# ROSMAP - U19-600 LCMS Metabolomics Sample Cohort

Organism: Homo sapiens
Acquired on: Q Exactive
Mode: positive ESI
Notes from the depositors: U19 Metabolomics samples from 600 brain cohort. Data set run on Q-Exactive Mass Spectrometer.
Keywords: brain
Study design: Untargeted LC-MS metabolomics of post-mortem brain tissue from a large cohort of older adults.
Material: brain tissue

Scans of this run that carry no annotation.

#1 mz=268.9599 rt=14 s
strong (>30%): 104.9925 116.9924 135.0028 203.0523
medium (5-30%): 62.9824 90.9771 134.0187 165.0008 165.0132 199.9906 225.0342
weak (<5%): 96.9221 116.8911 177.0006

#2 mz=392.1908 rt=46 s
strong (>30%): 149.0232
medium (5-30%): 57.0707 71.0863 150.0265 167.0337 167.0702
weak (<5%): 70.0660 162.8997 305.2388 339.1737 343.6749

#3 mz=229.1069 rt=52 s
strong (>30%): 167.0701
medium (5-30%): 70.0657 72.0814 151.0752 168.0735 169.0857
weak (<5%): 86.0970 116.0708 149.0597 152.1069 167.1064

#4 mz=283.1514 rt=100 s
strong (>30%): 283.1511
medium (5-30%): 164.9202 265.1409
weak (<5%): 58.0837 59.9109 61.9640 73.8808 156.8378 239.0577 257.0695

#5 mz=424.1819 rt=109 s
strong (>30%): 260.1024 278.1131
medium (5-30%): 261.1061 279.1165
weak (<5%): 407.1556

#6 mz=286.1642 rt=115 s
strong (>30%): 72.0873 74.0970 89.0603 93.0702 104.1072 121.1648 184.8714 208.8832
medium (5-30%): 57.9900

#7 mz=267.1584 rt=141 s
strong (>30%): 99.0444 101.0600 109.0650 123.0805 149.0959 167.1065 173.0958 189.1272 191.1064 209.1169 249.1480 267.1573
medium (5-30%): 93.0703 121.1012

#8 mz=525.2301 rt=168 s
strong (>30%): 525.2300
medium (5-30%): 70.0658 82.9080 91.8870 91.8895 120.8573 136.0757 140.0680 177.1637 181.0488 335.0945 394.1611 423.2352 441.4153

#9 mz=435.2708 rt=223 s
strong (>30%): 435.2710
medium (5-30%): 90.9770 91.8880 107.0858 148.1290 149.0231 153.8958 170.9680 382.9687 419.2753
weak (<5%): 50.0209

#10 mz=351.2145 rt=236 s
strong (>30%): 351.2140
medium (5-30%): 80.9485 85.0653 90.9770 97.0653 107.0856 109.0649 122.8411 125.0599 135.0807 209.1173 271.1688 307.1011 335.0490

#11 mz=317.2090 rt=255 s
strong (>30%): 317.2083
medium (5-30%): 79.0548 81.0704 93.0704 111.0806 256.2636 275.1870
weak (<5%): 97.0650 99.9296 109.0648 111.0443 129.0547 143.9481 286.6996

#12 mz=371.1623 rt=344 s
strong (>30%): 371.1621
medium (5-30%): 73.0474 74.0970 90.9770 91.0578
weak (<5%): 92.9668 106.1135 107.1415 170.0988 184.0448 245.1410 252.8253 268.7717 285.0102

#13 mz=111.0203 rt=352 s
strong (>30%): 87.0045 88.0047 89.0024 97.0099
medium (5-30%): 72.9377 77.9993 96.0097 98.0076

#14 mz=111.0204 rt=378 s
strong (>30%): 87.0045 88.0047 89.0024 97.0099
medium (5-30%): 77.9993 96.0097 98.0076
weak (<5%): 72.9377 90.9481

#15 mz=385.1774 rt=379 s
strong (>30%): 385.1778
medium (5-30%): 59.0766 72.0896 90.9771 91.8871 175.0823 235.7741 317.2063 367.2735
weak (<5%): 69.0702

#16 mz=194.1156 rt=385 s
strong (>30%): 113.9638 135.0439 194.1169
medium (5-30%): 58.0659 85.9460 89.0601 119.9508 125.9640 126.9720 131.9508 140.9510 149.0598 149.9613 172.9772

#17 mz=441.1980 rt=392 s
strong (>30%): 373.2107
medium (5-30%): 90.9770 158.9641 374.2130
weak (<5%): 75.0050 90.0239 169.8516 181.8475 188.0592 239.9050 262.7066 294.9638 326.0824 375.2188

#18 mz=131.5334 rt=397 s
strong (>30%): 88.0047 89.0024 97.0099 115.9642
medium (5-30%): 87.0045 98.0076 113.9638 117.9596
weak (<5%): 78.9993 86.0969 100.0143 116.9720

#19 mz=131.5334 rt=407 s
strong (>30%): 88.0047 89.0024 97.0099 115.9642
medium (5-30%): 87.0045 98.0076 113.9638 117.9596
weak (<5%): 78.9993 100.0142 116.9720

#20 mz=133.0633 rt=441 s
strong (>30%): 89.0024 98.0076 117.9597
medium (5-30%): 72.0814 79.9971 88.0048 90.0012 91.0010 99.0063 133.0635
weak (<5%): 93.0451 97.0096 101.0117 112.0181

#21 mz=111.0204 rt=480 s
strong (>30%): 69.0454 70.0658 71.0609 88.0046 89.0024 97.0098
medium (5-30%): 54.0346 68.0501 70.0531 73.9652 79.0366 83.0609 95.0608 98.0075

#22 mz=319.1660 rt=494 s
strong (>30%): 184.8887 319.1660
medium (5-30%): 90.9771 252.8759
weak (<5%): 82.9453 91.8870 91.8893 161.8406 213.1128 237.1129 247.7327 278.1392 297.8795

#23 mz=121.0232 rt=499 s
strong (>30%): 70.0132 79.0184 88.0236
medium (5-30%): 56.9655

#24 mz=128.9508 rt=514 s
strong (>30%): 87.0045 113.9638
medium (5-30%): 77.9993 86.0068 96.0097
weak (<5%): 111.9685
